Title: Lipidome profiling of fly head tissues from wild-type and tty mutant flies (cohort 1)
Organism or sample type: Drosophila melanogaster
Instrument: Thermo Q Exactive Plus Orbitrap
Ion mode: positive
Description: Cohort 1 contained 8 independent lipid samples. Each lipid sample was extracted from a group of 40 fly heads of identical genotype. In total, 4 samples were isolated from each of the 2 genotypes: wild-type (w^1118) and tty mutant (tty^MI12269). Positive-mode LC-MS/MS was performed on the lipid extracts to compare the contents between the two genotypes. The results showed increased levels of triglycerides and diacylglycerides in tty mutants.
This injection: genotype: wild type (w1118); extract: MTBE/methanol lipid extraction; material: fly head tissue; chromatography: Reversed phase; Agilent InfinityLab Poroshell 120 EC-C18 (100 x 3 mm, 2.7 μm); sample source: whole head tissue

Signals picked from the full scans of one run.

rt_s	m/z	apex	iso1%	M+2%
512	405.249	1.0e5	-	-
513	523.286	3.3e5	-	-
513	380.279	9.5e4	-	-
513	620.289	6.5e4	-	-
513	415.144	5.0e4	-	-
513	600.468	2.1e5	40	-
513	483.419	1.7e5	34	-
513	544.265	1.6e5	29	-
513	419.275	1.2e5	-	-
513	436.317	5.6e4	-	-
514	352.306	4.9e5	21	-
514	339.158	3.5e5	19	-
514	301.141	3.0e5	-	-
514	349.181	1.9e5	25	13
514	493.214	5.3e4	-	-
514	335.279	2.8e5	23	-
514	386.326	1.3e5	23	-
514	421.160	5.0e4	-	-
515	324.217	1.3e5	-	-
515	490.290	8.3e4	-	-
515	515.424	5.7e4	-	-
515	655.326	5.6e4	-	-
515	510.291	5.1e4	-	-
515	344.225	3.0e5	23	7
515	389.111	1.6e5	-	-
516	332.316	1.0e5	-	-
516	469.403	9.1e4	40	-
517	556.442	3.7e5	36	8
517	497.434	1.1e5	32	-
517	371.163	1.0e5	-	-
517	478.283	9.9e4	-	-
518	444.332	5.3e5	25	4
518	335.258	9.3e4	-	-
518	370.259	8.1e4	-	-
518	491.277	1.0e5	-	-
519	509.287	1.9e5	-	-
519	531.269	5.0e4	-	-
521	353.151	2.6e5	-	-
521	499.262	7.5e4	-	-
521	518.324	4.0e5	25	6
